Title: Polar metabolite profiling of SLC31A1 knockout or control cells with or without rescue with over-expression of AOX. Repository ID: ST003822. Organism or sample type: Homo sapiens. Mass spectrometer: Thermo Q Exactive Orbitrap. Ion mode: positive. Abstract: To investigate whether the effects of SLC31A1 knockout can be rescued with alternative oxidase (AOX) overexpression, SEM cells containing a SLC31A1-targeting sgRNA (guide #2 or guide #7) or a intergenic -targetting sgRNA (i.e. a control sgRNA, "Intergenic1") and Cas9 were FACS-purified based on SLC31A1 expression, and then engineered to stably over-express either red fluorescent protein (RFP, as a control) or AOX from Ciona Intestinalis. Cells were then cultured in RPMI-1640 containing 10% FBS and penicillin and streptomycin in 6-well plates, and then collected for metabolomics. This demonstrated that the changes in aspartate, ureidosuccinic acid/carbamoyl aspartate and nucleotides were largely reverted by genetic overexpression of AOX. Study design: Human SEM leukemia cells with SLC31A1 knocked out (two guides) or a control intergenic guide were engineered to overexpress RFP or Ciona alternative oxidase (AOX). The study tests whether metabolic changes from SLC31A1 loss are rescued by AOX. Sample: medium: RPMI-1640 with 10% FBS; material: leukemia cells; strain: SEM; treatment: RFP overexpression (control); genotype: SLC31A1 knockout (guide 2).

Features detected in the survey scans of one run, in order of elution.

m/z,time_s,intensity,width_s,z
389.120,570,2.6e5,9,-
438.094,570,2.1e5,16,-
395.159,570,1.6e5,12,-
642.136,570,1.1e5,10,-
173.201,572,2.1e5,525,-
122.071,572,8.9e4,27,-
70.065,572,6.9e4,27,-
113.107,573,2.9e5,353,-
80.973,573,2.5e5,7,-
340.027,573,1.2e5,19,-
369.117,573,1.1e5,9,-
150.027,573,7.2e4,21,-
136.021,573,6.1e4,30,-
71.073,575,2.7e5,18,-
321.053,575,1.9e5,15,-
463.088,575,1.9e5,21,-
90.091,575,1.5e5,33,-
122.096,575,1.5e5,182,-
298.096,575,1.4e5,16,-
159.186,575,7.9e4,43,-
71.071,575,7.8e4,15,-
134.045,576,3.5e5,15,-
102.128,576,2.1e5,63,-
321.044,576,2.1e5,16,-
263.049,576,2.0e5,19,-
186.052,576,1.9e5,13,-
76.458,576,1.6e5,10,-
482.149,576,1.2e5,12,-
376.025,578,1.3e5,12,-
345.104,578,1.2e5,9,-
442.036,578,1.0e5,9,-
158.165,578,7.6e4,13,-
126.266,578,6.0e4,9,-
306.074,579,1.5e5,12,-
313.143,579,9.2e4,7,-
412.107,579,7.3e4,45,-
75.100,579,6.6e4,297,-
405.196,579,6.2e4,9,-
302.097,579,5.8e4,19,-
184.103,581,1.5e5,15,-
416.052,581,8.7e4,7,-
140.011,582,3.3e5,12,-
336.139,582,1.6e5,12,-
214.071,582,1.5e5,33,-
166.063,582,1.3e5,12,-
213.160,582,8.9e4,132,-
165.114,582,7.1e4,13,-
137.071,582,7.0e4,39,-
356.086,584,3.4e5,10,-
378.067,584,3.3e5,9,-
308.097,584,1.6e5,33,-
345.033,584,1.2e5,6,-
238.092,584,9.5e4,22,-
429.059,584,6.4e4,10,-
195.003,585,2.8e5,9,-
320.073,585,1.6e5,9,-
602.155,585,1.4e5,25,-
414.123,585,1.3e5,15,-
190.071,585,1.1e5,28,-
250.998,585,1.1e5,9,-
436.107,585,1.0e5,46,-
161.128,585,8.1e4,15,-
202.071,585,7.5e4,59,-
633.081,585,6.2e4,15,-
130.045,585,6.1e4,15,-
228.232,585,6.1e4,22,-
932.095,587,3.0e5,9,1
331.065,587,1.0e5,13,-
292.113,587,1.0e5,36,-
350.107,587,8.1e4,31,-
215.066,587,8.1e4,22,-
193.143,587,5.4e4,15,-
310.112,587,4.5e4,6,-
212.055,588,3.4e5,19,-
189.196,588,3.4e5,74,-
320.060,588,3.1e5,30,-
600.049,588,2.6e5,9,-
268.103,588,1.5e5,28,-
622.028,588,1.4e5,9,-
190.108,588,1.2e5,255,-
242.066,588,9.6e4,40,-
115.123,588,9.5e4,314,-
194.045,588,8.5e4,12,-
172.061,588,8.4e4,16,-
425.128,588,8.0e4,30,-
157.134,588,7.7e4,467,-
124.039,588,7.5e4,89,-
253.067,588,7.2e4,18,-
488.003,588,6.2e4,18,-
134.081,588,6.1e4,10,-
965.093,588,5.9e4,9,-
556.148,588,5.9e4,73,-
576.174,588,5.5e4,12,-
143.081,588,5.3e4,10,-
436.066,588,5.1e4,12,-
174.040,590,2.4e5,27,-
410.128,590,2.1e5,37,-
277.055,590,1.6e5,25,-
660.041,590,1.6e5,12,1
132.121,590,1.5e5,13,-
148.054,590,1.4e5,19,-
752.063,590,1.2e5,12,-
211.064,590,1.1e5,28,-
643.031,590,1.1e5,13,-
235.056,590,9.9e4,25,-
332.097,590,9.9e4,27,-
85.028,590,9.1e4,30,-
155.045,590,8.6e4,169,-
97.027,590,6.4e4,22,-
209.077,590,6.2e4,65,-
295.084,590,5.7e4,13,-
163.075,590,5.6e4,205,-
95.006,590,5.2e4,7,-
202.180,590,5.0e4,160,-
343.064,590,4.0e4,19,-
506.013,591,1.4e5,31,-
97.028,591,1.4e5,21,-
315.058,591,1.1e5,13,-
166.127,591,8.8e4,12,-
407.117,591,8.5e4,27,-
480.133,591,7.5e4,13,-
136.039,591,6.4e4,13,-
174.076,591,6.2e4,192,-
179.064,591,5.6e4,16,-
177.066,591,4.8e4,18,-
347.096,593,2.6e5,13,-
877.040,593,2.2e5,16,-
128.143,593,1.5e5,223,-
509.042,593,1.5e5,16,-
205.082,593,1.4e5,13,-
352.123,593,1.1e5,18,-
405.008,593,1.0e5,16,-
72.044,593,9.9e4,18,-
349.075,593,7.9e4,138,-
194.085,593,6.0e4,105,-
428.272,593,5.0e4,10,-
642.029,594,3.2e5,13,-
472.129,594,3.0e5,111,-
276.118,594,9.0e4,19,-
338.119,594,8.7e4,24,-
218.066,594,7.1e4,37,-
178.071,594,6.8e4,10,-
170.118,594,5.0e4,248,-
114.091,596,2.9e5,69,-
630.066,596,2.1e5,15,-
306.081,596,1.3e5,25,-
465.991,596,1.1e5,24,-
212.043,596,1.0e5,12,-
277.150,596,1.0e5,15,-
489.114,596,1.0e5,15,-
284.097,596,7.5e4,56,-
384.093,596,4.9e4,15,-
128.070,596,4.2e4,9,-
625.111,597,3.3e5,13,1
392.117,597,2.2e5,28,-
167.068,597,1.5e5,15,-
224.076,597,1.4e5,69,-
380.117,597,1.3e5,43,-
490.140,597,1.0e5,18,-
398.127,597,8.5e4,36,-
422.035,597,7.6e4,10,-
146.980,597,7.4e4,106,-
197.045,597,6.8e4,59,-
205.191,597,6.8e4,41,-
382.133,597,6.6e4,19,-
791.148,597,4.8e4,6,-
155.034,597,4.3e4,15,-
215.055,598,2.9e5,13,-
234.108,598,1.7e5,18,-
615.150,598,1.6e5,13,-
245.065,598,1.2e5,71,-
396.112,598,1.0e5,65,-
156.029,598,8.1e4,30,-
126.055,598,7.7e4,19,-
405.099,598,7.3e4,56,-
461.358,598,7.1e4,95,-
422.128,598,6.9e4,41,-
161.165,598,6.7e4,37,-
233.026,598,6.7e4,9,-
388.144,598,6.3e4,38,-
216.050,598,5.9e4,71,-
410.072,598,5.7e4,10,-
297.100,598,4.5e4,24,-
112.039,600,1.7e5,63,-
402.086,600,1.2e5,18,-
260.053,600,1.2e5,13,-
428.082,600,9.6e4,27,-
233.077,600,8.6e4,28,-
276.090,600,8.3e4,21,-
255.065,600,8.3e4,12,-
222.097,600,7.4e4,32,-
234.061,600,6.4e4,58,-
366.101,600,5.7e4,108,-
149.071,600,5.2e4,102,-
757.081,601,2.0e5,12,-
368.117,601,1.4e5,52,-
414.076,601,1.2e5,14,-
658.024,601,9.7e4,17,-
451.119,601,9.0e4,22,-
481.098,601,8.6e4,23,-
